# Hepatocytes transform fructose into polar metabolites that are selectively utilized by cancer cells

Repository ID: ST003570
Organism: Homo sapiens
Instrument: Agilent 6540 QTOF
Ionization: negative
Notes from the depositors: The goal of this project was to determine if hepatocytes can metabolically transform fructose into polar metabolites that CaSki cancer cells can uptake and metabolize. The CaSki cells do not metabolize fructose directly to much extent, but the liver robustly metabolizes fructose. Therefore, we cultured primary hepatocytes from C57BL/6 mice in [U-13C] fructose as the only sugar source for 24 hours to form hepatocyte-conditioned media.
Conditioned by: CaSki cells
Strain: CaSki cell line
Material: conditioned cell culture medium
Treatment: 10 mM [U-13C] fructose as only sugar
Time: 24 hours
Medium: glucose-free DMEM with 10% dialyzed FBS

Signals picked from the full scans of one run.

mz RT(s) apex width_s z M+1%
326.854 130 4.5e3 6 - -
226.967 130 4.2e3 4 - -
266.959 130 3.8e3 4 - -
172.100 130 3.7e3 7 - -
512.949 130 3.6e3 5 - -
138.943 130 3.4e3 15 - -
552.942 130 3.3e3 5 - -
294.907 130 3.3e3 6 - -
348.902 130 2.9e3 4 - -
432.820 130 2.8e3 12 - -
658.908 130 2.7e3 4 - -
162.957 130 2.7e3 7 - -
200.945 130 2.7e3 32 - -
472.814 130 2.2e3 10 - -
426.841 130 2.2e3 18 - -
332.931 130 2.1e3 3 - -
353.053 131 3.6e5 6 1 21
375.035 131 4.7e4 6 1 21
729.094 131 1.0e4 3 1 43
281.111 131 5.8e3 8 - -
581.027 131 4.8e3 4 - -
142.017 131 3.4e3 20 - -
203.871 131 3.2e3 6 - -
789.034 131 2.5e3 4 - -
135.946 131 2.0e3 11 - -
192.069 132 2.6e5 4 1 11
526.171 132 1.6e5 3 1 30
176.041 132 8.4e4 4 1 10
371.064 132 6.4e4 4 1 20
246.011 132 2.6e4 4 - -
101.061 132 1.3e4 5 - -
548.152 132 1.0e4 3 - -
74.026 132 5.2e3 3 - -
158.085 132 5.1e3 4 - -
147.068 132 5.1e3 4 - -
564.129 132 3.9e3 5 - -
667.198 132 3.6e3 5 - -
292.026 132 3.3e3 4 - -
151.000 132 3.0e3 73 - -
237.124 132 2.4e3 7 - -
544.978 132 2.3e3 9 - -
641.218 132 2.1e3 5 - -
103.041 133 1.3e5 4 1 5
202.054 133 1.0e5 4 1 17
248.027 133 8.6e4 4 - -
121.040 133 6.4e4 5 - -
204.068 133 4.4e4 4 1 14
262.582 133 3.6e4 4 - -
178.053 133 3.6e4 4 - -
454.116 133 2.9e4 3 1 25
226.555 133 1.7e4 3 - -
91.055 133 1.0e4 4 - -
190.055 133 9.7e3 4 - -
135.047 133 8.1e3 5 - -
137.037 133 4.6e3 3 - -
429.632 133 4.6e3 3 - -
242.017 133 4.1e3 5 - -
57.033 133 3.9e3 4 - -
126.058 133 3.2e3 4 - -
125.037 134 4.1e3 4 - -
685.207 134 3.5e3 9 1 42
351.106 135 2.9e4 7 1 20
307.116 135 2.9e4 7 1 19
100.005 135 7.1e3 31 - -
228.130 135 6.5e3 5 - -
373.088 135 5.1e3 4 1 24
179.038 137 1.7e5 9 1 10
289.105 137 5.4e4 7 1 18
333.095 137 3.9e4 8 1 21
107.051 137 9.0e3 8 1 11
355.076 137 8.8e3 7 - -
348.113 137 6.2e3 5 1 25
222.080 137 3.7e3 7 - -
395.067 137 2.2e3 7 - -
168.069 138 6.3e4 7 1 9
345.131 138 5.0e4 6 1 17
344.134 138 1.3e4 6 - -
190.051 138 2.3e3 8 - -
244.915 139 2.0e3 28 - -
184.968 140 2.8e3 34 - -
132.015 141 2.4e3 7 - -
281.109 143 2.8e3 12 - -
218.106 144 9.7e4 8 1 11
240.088 144 3.1e3 10 - -
111.021 154 1.4e4 7 - -
255.099 154 2.4e3 12 - -
103.041 156 2.9e4 12 1 7
59.014 157 4.1e3 11 - -
228.130 158 3.5e4 15 1 21
351.106 158 3.2e4 14 1 19
395.067 158 2.3e3 18 - -
703.220 158 2.2e3 12 1 53
307.116 159 2.6e5 16 1 18
181.053 159 3.6e4 9 - -
373.088 159 1.2e4 19 1 26
389.062 159 7.0e3 17 1 21
175.050 159 3.1e3 16 2 15
282.084 159 2.4e3 8 - -
279.072 159 2.1e3 9 1 27
187.045 167 3.4e4 14 - -
